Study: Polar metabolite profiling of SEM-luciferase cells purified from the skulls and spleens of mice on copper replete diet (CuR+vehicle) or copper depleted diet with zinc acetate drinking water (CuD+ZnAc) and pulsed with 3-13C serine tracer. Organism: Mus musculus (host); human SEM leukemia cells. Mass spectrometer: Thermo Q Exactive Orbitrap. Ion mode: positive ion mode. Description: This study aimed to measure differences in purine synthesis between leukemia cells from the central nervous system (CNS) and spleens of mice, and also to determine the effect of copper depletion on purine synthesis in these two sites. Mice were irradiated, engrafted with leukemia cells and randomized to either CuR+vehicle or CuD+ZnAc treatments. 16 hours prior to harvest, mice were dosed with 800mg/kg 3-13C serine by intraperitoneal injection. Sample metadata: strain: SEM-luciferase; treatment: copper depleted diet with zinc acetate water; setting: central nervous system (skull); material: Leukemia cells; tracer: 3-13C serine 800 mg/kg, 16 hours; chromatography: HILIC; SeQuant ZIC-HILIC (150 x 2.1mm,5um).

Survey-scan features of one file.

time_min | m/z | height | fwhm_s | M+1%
1.79 | 89.953 | 3.2e5 | 8 | -
1.79 | 87.061 | 3.1e5 | 15 | -
1.79 | 778.541 | 2.9e5 | 16 | -
1.79 | 732.306 | 2.7e5 | 11 | -
1.79 | 81.504 | 2.6e5 | 8 | -
1.79 | 717.493 | 2.6e5 | 8 | -
1.79 | 89.952 | 2.3e5 | 7 | -
1.79 | 90.290 | 2.2e5 | 9 | -
1.79 | 586.195 | 2.1e5 | 7 | -
1.81 | 299.150 | 6.2e5 | 15 | -
1.81 | 796.551 | 5.7e5 | 29 | 78
1.81 | 775.571 | 5.3e5 | 21 | -
1.81 | 734.420 | 4.8e5 | 16 | -
1.81 | 556.408 | 3.6e5 | 26 | -
1.81 | 742.540 | 3.4e5 | 14 | -
1.81 | 114.110 | 2.7e5 | 9 | -
1.83 | 239.123 | 1.3e6 | 22 | -
1.83 | 340.232 | 8.6e5 | 16 | -
1.83 | 369.219 | 8.2e5 | 14 | -
1.83 | 616.428 | 4.1e5 | 15 | -
1.83 | 237.107 | 3.9e5 | 16 | -
1.83 | 771.538 | 3.6e5 | 29 | -
1.83 | 295.178 | 3.5e5 | 15 | -
1.83 | 209.115 | 3.1e5 | 14 | -
1.83 | 498.070 | 2.8e5 | 9 | -
1.83 | 357.198 | 2.7e5 | 7 | -
1.84 | 477.350 | 1.2e6 | 22 | 39
1.84 | 754.504 | 8.5e5 | 31 | 44
1.84 | 484.354 | 7.6e5 | 21 | -
1.84 | 813.647 | 6.2e5 | 28 | 43
1.84 | 646.366 | 5.8e5 | 16 | -
1.84 | 675.509 | 5.3e5 | 21 | -
1.84 | 690.393 | 5.2e5 | 17 | 39
1.84 | 572.402 | 4.6e5 | 21 | -
1.84 | 468.360 | 4.0e5 | 29 | -
1.84 | 778.447 | 3.6e5 | 13 | -
1.84 | 799.607 | 3.4e5 | 15 | -
1.84 | 78.173 | 3.3e5 | 11 | -
1.84 | 470.940 | 3.3e5 | 14 | -
1.84 | 828.521 | 3.0e5 | 10 | -
1.84 | 864.615 | 3.0e5 | 10 | -
1.84 | 293.165 | 2.8e5 | 17 | -
1.84 | 384.255 | 2.8e5 | 10 | -
1.84 | 267.188 | 2.7e5 | 11 | -
1.84 | 408.346 | 2.7e5 | 11 | -
1.86 | 854.539 | 1.2e6 | 18 | -
1.86 | 774.568 | 1.2e6 | 23 | -
1.86 | 440.332 | 1.1e6 | 21 | -
1.86 | 766.540 | 1.0e6 | 25 | -
1.86 | 704.491 | 1.0e6 | 19 | 49
1.86 | 781.525 | 1.0e6 | 30 | -
1.86 | 528.377 | 7.9e5 | 21 | -
1.86 | 380.172 | 7.9e5 | 16 | -
1.86 | 862.598 | 7.7e5 | 30 | -
1.86 | 81.394 | 7.4e5 | 23 | -
1.86 | 352.143 | 7.4e5 | 16 | -
1.86 | 482.375 | 7.2e5 | 41 | -
1.86 | 558.314 | 7.1e5 | 15 | -
1.86 | 514.289 | 6.7e5 | 15 | -
1.86 | 602.340 | 6.4e5 | 16 | -
1.86 | 502.010 | 6.2e5 | 21 | -
1.86 | 706.555 | 6.2e5 | 21 | -
1.86 | 791.594 | 6.1e5 | 28 | -
1.86 | 773.556 | 5.5e5 | 26 | -
1.86 | 794.536 | 5.5e5 | 32 | -
1.86 | 330.250 | 5.2e5 | 31 | -
1.86 | 716.489 | 4.9e5 | 21 | -
1.86 | 335.265 | 4.8e5 | 21 | -
1.86 | 78.174 | 4.5e5 | 17 | -
1.86 | 424.341 | 4.5e5 | 30 | -
1.86 | 343.171 | 4.2e5 | 14 | -
1.86 | 562.116 | 4.1e5 | 18 | -
1.86 | 868.622 | 4.0e5 | 20 | -
1.86 | 756.157 | 4.0e5 | 21 | -
1.86 | 811.635 | 3.9e5 | 15 | -
1.86 | 765.493 | 3.8e5 | 13 | -
1.86 | 333.153 | 3.8e5 | 13 | -
1.86 | 255.116 | 3.8e5 | 13 | -
1.86 | 538.485 | 3.8e5 | 15 | -
1.86 | 700.538 | 3.4e5 | 11 | -
1.86 | 819.609 | 3.1e5 | 20 | -
1.86 | 780.557 | 3.1e5 | 18 | -
1.86 | 358.278 | 2.5e5 | 22 | -
1.88 | 718.504 | 6.7e5 | 33 | 58
1.88 | 312.314 | 4.6e5 | 23 | -
1.88 | 708.511 | 4.2e5 | 17 | -
1.88 | 453.342 | 3.6e5 | 20 | -
1.88 | 660.454 | 3.5e5 | 8 | -
1.88 | 541.082 | 3.4e5 | 16 | -
1.90 | 892.950 | 5.5e5 | 21 | -
1.90 | 322.245 | 4.8e5 | 22 | -
1.90 | 392.234 | 4.2e5 | 21 | -
1.90 | 776.547 | 3.3e5 | 11 | -
1.92 | 469.949 | 5.8e5 | 30 | -
1.92 | 353.308 | 4.5e5 | 48 | -
1.92 | 322.281 | 3.8e5 | 13 | -
1.92 | 600.433 | 3.7e5 | 25 | -
1.92 | 764.566 | 2.9e5 | 16 | -
1.94 | 395.270 | 5.8e5 | 22 | -
1.94 | 474.982 | 4.4e5 | 18 | -
1.94 | 378.246 | 3.6e5 | 15 | -
1.94 | 465.314 | 3.0e5 | 13 | -
1.94 | 293.186 | 2.8e5 | 11 | -
1.94 | 355.323 | 2.6e5 | 31 | -
1.94 | 319.213 | 2.4e5 | 8 | -
1.96 | 401.240 | 1.3e6 | 11 | -
1.96 | 870.967 | 1.2e6 | 17 | 41
1.96 | 396.310 | 9.9e5 | 22 | -
1.96 | 308.267 | 9.8e5 | 23 | -
1.96 | 426.334 | 8.3e5 | 18 | -
1.96 | 505.381 | 6.4e5 | 22 | -
1.96 | 482.294 | 6.3e5 | 21 | -
1.96 | 386.212 | 6.2e5 | 17 | -
1.96 | 81.044 | 6.0e5 | 17 | -
1.96 | 304.288 | 5.2e5 | 52 | -
1.96 | 423.252 | 5.2e5 | 18 | -
1.96 | 350.289 | 4.9e5 | 30 | -
1.96 | 379.731 | 4.7e5 | 15 | -
1.96 | 508.934 | 4.4e5 | 25 | -
1.96 | 258.199 | 4.4e5 | 28 | -
1.96 | 126.102 | 4.2e5 | 9 | -
1.96 | 370.312 | 3.9e5 | 64 | -
1.96 | 277.191 | 3.8e5 | 23 | -
1.96 | 622.367 | 3.6e5 | 10 | -
1.96 | 644.459 | 3.6e5 | 16 | -
1.96 | 447.969 | 3.3e5 | 16 | -
1.96 | 530.254 | 3.2e5 | 9 | -
1.96 | 119.085 | 3.0e5 | 65 | -
1.96 | 344.227 | 3.0e5 | 21 | -
1.96 | 116.106 | 2.9e5 | 11 | -
1.96 | 346.242 | 2.9e5 | 15 | -
1.96 | 386.307 | 2.8e5 | 20 | -
1.96 | 305.236 | 2.8e5 | 14 | -
1.96 | 798.566 | 2.7e5 | 18 | -
1.96 | 672.374 | 2.7e5 | 9 | -
1.96 | 394.309 | 2.5e5 | 8 | -
1.98 | 291.243 | 9.0e5 | 18 | -
1.98 | 366.281 | 8.0e5 | 22 | -
1.98 | 463.337 | 6.4e5 | 23 | -
1.98 | 421.237 | 6.0e5 | 20 | -
1.98 | 427.364 | 5.7e5 | 17 | -
1.98 | 443.247 | 5.5e5 | 13 | -
1.98 | 445.262 | 3.9e5 | 10 | -
1.98 | 382.275 | 3.9e5 | 14 | -
1.98 | 368.245 | 3.5e5 | 14 | -
1.98 | 428.347 | 3.5e5 | 14 | -
2.00 | 377.214 | 9.6e5 | 17 | -
2.00 | 578.340 | 5.2e5 | 16 | -
2.02 | 360.164 | 1.3e6 | 15 | -
2.02 | 379.229 | 1.2e6 | 17 | -
2.02 | 412.367 | 1.1e6 | 68 | -
2.02 | 470.039 | 1.1e6 | 25 | -
2.02 | 352.289 | 1.0e6 | 21 | -
2.02 | 336.296 | 9.2e5 | 20 | -
2.02 | 410.351 | 8.2e5 | 72 | -
2.02 | 335.208 | 7.3e5 | 17 | -
2.02 | 380.318 | 6.9e5 | 21 | -
2.02 | 321.228 | 6.4e5 | 20 | -
2.02 | 332.135 | 6.2e5 | 13 | -
2.02 | 584.322 | 5.2e5 | 16 | -
2.02 | 368.297 | 4.9e5 | 55 | -
2.02 | 628.348 | 4.7e5 | 13 | -
2.02 | 784.459 | 4.7e5 | 17 | -
2.02 | 300.205 | 4.6e5 | 26 | -
2.02 | 512.382 | 4.3e5 | 28 | -
2.02 | 316.198 | 4.1e5 | 21 | -
2.02 | 354.268 | 4.0e5 | 21 | -
2.02 | 274.249 | 4.0e5 | 45 | -
2.02 | 460.243 | 3.7e5 | 11 | -
2.02 | 350.310 | 3.7e5 | 88 | -
2.02 | 240.191 | 3.7e5 | 57 | -
2.02 | 473.054 | 3.4e5 | 10 | -
2.02 | 294.216 | 3.3e5 | 23 | -
2.02 | 621.406 | 2.4e5 | 20 | -
2.04 | 522.322 | 1.2e6 | 17 | 29
2.04 | 211.167 | 1.0e6 | 25 | -
2.04 | 457.277 | 1.0e6 | 126 | -
2.04 | 398.304 | 8.7e5 | 17 | -
2.04 | 740.431 | 8.5e5 | 18 | 38
2.04 | 209.152 | 7.4e5 | 24 | -
2.04 | 780.427 | 6.9e5 | 17 | -
2.04 | 517.087 | 6.3e5 | 9 | -
2.04 | 272.214 | 6.1e5 | 17 | -
2.04 | 250.057 | 6.0e5 | 10 | -
2.04 | 315.111 | 5.8e5 | 17 | -
2.04 | 534.314 | 5.8e5 | 21 | -
2.04 | 355.997 | 5.5e5 | 10 | -
2.04 | 254.205 | 4.7e5 | 24 | -
2.04 | 399.336 | 4.1e5 | 13 | -
2.04 | 466.300 | 4.1e5 | 15 | -
2.04 | 286.191 | 4.1e5 | 21 | -
2.04 | 163.147 | 3.8e5 | 25 | -
2.04 | 326.994 | 3.8e5 | 39 | -
2.04 | 384.276 | 3.7e5 | 11 | -
2.04 | 371.307 | 3.5e5 | 10 | -
2.04 | 824.453 | 3.3e5 | 8 | -
2.04 | 665.429 | 3.2e5 | 71 | -
2.04 | 267.188 | 2.8e5 | 8 | -
2.04 | 121.101 | 2.7e5 | 20 | -
2.05 | 540.296 | 5.5e5 | 16 | -
2.05 | 247.220 | 4.6e5 | 20 | -
2.05 | 328.991 | 4.2e5 | 29 | -
2.05 | 227.161 | 3.7e5 | 18 | -
2.05 | 269.130 | 3.6e5 | 13 | -
2.05 | 272.178 | 3.0e5 | 7 | -
2.07 | 309.215 | 8.9e5 | 20 | -
2.07 | 544.300 | 8.4e5 | 15 | -
2.07 | 163.075 | 7.9e5 | 21 | -
2.07 | 446.270 | 7.2e5 | 13 | -
2.07 | 250.171 | 6.8e5 | 17 | -
2.07 | 490.292 | 6.6e5 | 16 | -
2.07 | 118.065 | 6.2e5 | 48 | -
2.07 | 632.351 | 6.1e5 | 15 | -
2.07 | 402.247 | 5.6e5 | 13 | -
2.07 | 357.720 | 5.5e5 | 14 | -
2.07 | 399.725 | 4.5e5 | 10 | -
2.07 | 592.356 | 4.4e5 | 9 | -
2.07 | 348.706 | 3.6e5 | 18 | -
2.07 | 245.168 | 3.5e5 | 6 | -
2.09 | 198.184 | 1.2e6 | 21 | -
2.09 | 588.324 | 8.1e5 | 14 | -
2.09 | 370.276 | 7.9e5 | 13 | -
2.09 | 180.174 | 5.9e5 | 16 | -
2.09 | 504.307 | 5.9e5 | 10 | -
2.09 | 348.048 | 5.2e5 | 13 | -
2.09 | 208.168 | 5.1e5 | 24 | -
2.09 | 670.206 | 4.6e5 | 10 | -
2.09 | 195.137 | 4.1e5 | 25 | -
2.09 | 123.080 | 3.9e5 | 53 | -
2.09 | 310.099 | 3.5e5 | 68 | -
2.09 | 546.320 | 3.2e5 | 13 | -
2.09 | 326.239 | 2.7e5 | 14 | -
2.11 | 286.239 | 1.2e6 | 47 | -
2.11 | 126.102 | 7.9e5 | 10 | -
2.11 | 175.147 | 5.7e5 | 43 | -
2.11 | 295.200 | 5.5e5 | 17 | -
2.11 | 518.286 | 4.9e5 | 11 | -
2.11 | 242.207 | 3.8e5 | 46 | -
2.11 | 255.200 | 3.7e5 | 63 | -
2.11 | 340.195 | 3.5e5 | 45 | -
2.11 | 301.273 | 3.4e5 | 16 | -
2.11 | 427.070 | 3.4e5 | 5 | -
2.13 | 236.042 | 6.4e5 | 9 | -
2.13 | 163.132 | 6.3e5 | 11 | -
2.13 | 192.137 | 5.7e5 | 15 | -
2.13 | 296.231 | 4.5e5 | 13 | -
2.13 | 368.260 | 4.3e5 | 24 | -
2.13 | 415.231 | 4.0e5 | 14 | -
2.13 | 181.158 | 3.8e5 | 22 | -
2.13 | 545.304 | 3.4e5 | 10 | -
2.13 | 272.250 | 3.2e5 | 8 | -
2.15 | 275.223 | 8.0e5 | 13 | -
2.15 | 445.026 | 6.6e5 | 8 | -
2.15 | 460.285 | 6.0e5 | 11 | -
2.15 | 548.329 | 5.0e5 | 13 | -
2.15 | 329.230 | 3.5e5 | 8 | -
2.15 | 233.074 | 3.4e5 | 5 | -
2.15 | 252.151 | 3.1e5 | 6 | -
2.15 | 310.210 | 2.8e5 | 14 | -
2.17 | 343.279 | 1.1e6 | 11 | -
2.17 | 500.276 | 1.1e6 | 13 | -
2.17 | 193.158 | 1.0e6 | 40 | -
2.17 | 371.208 | 8.4e5 | 13 | -
2.17 | 237.165 | 7.6e5 | 9 | -
2.17 | 344.263 | 7.4e5 | 10 | -
2.17 | 242.170 | 6.4e5 | 29 | -
2.17 | 416.263 | 5.9e5 | 11 | -
2.17 | 288.218 | 4.8e5 | 14 | -
2.17 | 411.200 | 4.7e5 | 7 | -
2.17 | 316.234 | 4.5e5 | 9 | -
2.17 | 243.200 | 3.5e5 | 8 | -
2.17 | 297.123 | 3.4e5 | 17 | -
2.17 | 446.235 | 3.4e5 | 6 | -
2.17 | 109.101 | 3.3e5 | 48 | -
2.17 | 358.351 | 3.1e5 | 5 | -
2.17 | 203.061 | 2.8e5 | 20 | -
2.17 | 210.183 | 2.4e5 | 10 | -
2.19 | 456.254 | 8.4e5 | 10 | -
2.19 | 217.116 | 4.0e5 | 10 | -
2.19 | 219.054 | 4.0e5 | 9 | -
2.19 | 184.169 | 2.4e5 | 14 | -
2.21 | 198.148 | 1.3e6 | 9 | -
2.21 | 180.101 | 1.1e6 | 13 | -
2.21 | 372.240 | 6.4e5 | 8 | -
2.21 | 216.156 | 5.7e5 | 8 | -
2.21 | 224.025 | 5.3e5 | 8 | -
2.21 | 238.197 | 4.4e5 | 10 | -
2.21 | 258.162 | 4.4e5 | 20 | -
2.21 | 259.230 | 3.2e5 | 13 | -
2.21 | 246.164 | 3.1e5 | 9 | -
2.21 | 256.148 | 2.2e5 | 11 | -
2.23 | 328.219 | 1.3e6 | 8 | -
2.23 | 384.203 | 1.0e6 | 10 | -
2.23 | 533.067 | 6.0e5 | 5 | -
2.23 | 193.143 | 5.8e5 | 10 | -
2.23 | 367.177 | 5.8e5 | 7 | -
2.23 | 412.232 | 5.4e5 | 10 | -
2.23 | 514.189 | 4.8e5 | 6 | -
2.23 | 402.211 | 4.6e5 | 9 | -
2.23 | 402.190 | 4.1e5 | 8 | -
2.23 | 120.080 | 4.0e5 | 13 | -
2.23 | 239.134 | 3.5e5 | 65 | -
2.23 | 208.117 | 2.6e5 | 9 | -
2.23 | 128.070 | 2.2e5 | 13 | -
2.23 | 112.075 | 2.1e5 | 13 | -
2.25 | 431.011 | 1.0e6 | 13 | -
2.25 | 207.055 | 7.9e5 | 16 | -
2.25 | 666.234 | 6.6e5 | 7 | -
2.25 | 125.015 | 4.4e5 | 11 | -
2.25 | 164.073 | 4.1e5 | 10 | -
2.25 | 220.116 | 4.1e5 | 9 | -
2.25 | 368.209 | 4.0e5 | 7 | -
2.25 | 340.180 | 3.6e5 | 16 | -
2.25 | 228.155 | 3.0e5 | 34 | -
2.27 | 184.132 | 3.5e5 | 11 | -
2.27 | 155.106 | 2.9e5 | 44 | -
2.27 | 202.085 | 2.2e5 | 9 | -
2.28 | 310.237 | 4.3e5 | 8 | -
2.28 | 502.010 | 3.4e5 | 21 | -
2.28 | 751.513 | 2.9e5 | 36 | -
2.28 | 150.026 | 2.6e5 | 10 | -
2.28 | 183.101 | 2.4e5 | 8 | -
2.28 | 186.148 | 2.4e5 | 30 | -
2.28 | 254.088 | 2.2e5 | 10 | -
2.30 | 193.108 | 5.9e5 | 9 | -
2.30 | 115.086 | 5.4e5 | 22 | -
2.30 | 274.266 | 4.0e5 | 29 | -
2.30 | 135.101 | 3.9e5 | 14 | -
2.30 | 149.081 | 3.8e5 | 9 | -
2.30 | 113.070 | 3.4e5 | 11 | -
2.30 | 261.123 | 3.4e5 | 5 | -
2.30 | 247.160 | 3.3e5 | 23 | -
2.30 | 72.080 | 3.1e5 | 47 | -
2.30 | 325.956 | 2.9e5 | 7 | -
2.30 | 245.948 | 2.7e5 | 6 | -
2.30 | 158.096 | 2.7e5 | 45 | -
2.30 | 767.545 | 2.7e5 | 18 | -
2.30 | 775.572 | 2.7e5 | 53 | -
2.32 | 208.014 | 5.6e5 | 14 | -
2.32 | 254.069 | 5.1e5 | 14 | -
2.32 | 87.091 | 4.5e5 | 7 | -
2.32 | 791.534 | 3.6e5 | 22 | -
2.32 | 836.516 | 3.3e5 | 23 | -
2.32 | 736.542 | 2.4e5 | 16 | -
2.32 | 861.590 | 2.3e5 | 10 | -
2.32 | 117.138 | 2.3e5 | 11 | -
2.34 | 156.138 | 4.3e5 | 29 | -
2.34 | 138.102 | 3.7e5 | 10 | -
2.34 | 314.169 | 3.2e5 | 21 | -
2.34 | 103.131 | 2.3e5 | 13 | -
2.36 | 238.058 | 9.3e5 | 15 | -
2.36 | 174.148 | 4.6e5 | 16 | -
2.36 | 156.080 | 4.1e5 | 23 | -
2.36 | 176.139 | 3.6e5 | 34 | -
2.36 | 172.152 | 2.8e5 | 7 | -
2.36 | 159.148 | 2.7e5 | 39 | -
2.38 | 136.075 | 3.3e5 | 10 | -
2.38 | 240.055 | 3.0e5 | 13 | -
2.40 | 366.056 | 3.4e5 | 13 | -
2.40 | 369.219 | 3.0e5 | 15 | -
2.40 | 819.610 | 2.7e5 | 20 | -
2.40 | 720.554 | 2.7e5 | 43 | -
2.42 | 140.081 | 1.1e6 | 9 | -
2.42 | 246.237 | 8.7e5 | 16 | -
2.42 | 154.097 | 8.6e5 | 30 | -
2.42 | 163.097 | 6.6e5 | 30 | -
2.42 | 152.081 | 5.3e5 | 25 | -
2.42 | 119.089 | 4.5e5 | 77 | -
2.42 | 284.924 | 4.0e5 | 21 | -
2.42 | 156.076 | 3.9e5 | 11 | -
2.42 | 177.112 | 3.9e5 | 18 | -
2.42 | 514.898 | 3.7e5 | 29 | -
2.42 | 243.128 | 3.6e5 | 16 | -
2.42 | 138.066 | 3.4e5 | 14 | -
2.42 | 274.193 | 3.4e5 | 38 | -
2.42 | 152.070 | 3.1e5 | 32 | -
2.42 | 870.968 | 3.0e5 | 7 | -
2.42 | 585.192 | 2.9e5 | 14 | -
2.42 | 463.338 | 2.9e5 | 14 | -
2.42 | 227.172 | 2.9e5 | 6 | -
2.42 | 137.070 | 2.9e5 | 6 | -
2.42 | 90.091 | 2.9e5 | 72 | -
2.42 | 773.556 | 2.8e5 | 20 | -
2.42 | 269.203 | 2.5e5 | 9 | -
2.42 | 863.603 | 2.3e5 | 11 | -
2.42 | 846.638 | 2.2e5 | 9 | -
2.42 | 133.085 | 2.2e5 | 7 | -
2.44 | 136.086 | 9.5e5 | 32 | -
2.44 | 844.622 | 4.0e5 | 37 | -
2.44 | 207.122 | 3.5e5 | 26 | -
2.44 | 308.941 | 3.4e5 | 31 | -
2.46 | 142.122 | 4.3e5 | 31 | -
2.46 | 212.147 | 4.0e5 | 11 | -
2.46 | 272.178 | 2.8e5 | 24 | -
2.46 | 483.034 | 2.7e5 | 17 | -
2.46 | 740.430 | 2.6e5 | 14 | -
2.48 | 121.075 | 8.7e5 | 13 | -
2.48 | 149.070 | 5.6e5 | 13 | -
2.48 | 424.341 | 3.7e5 | 18 | -
2.48 | 484.355 | 3.3e5 | 17 | -
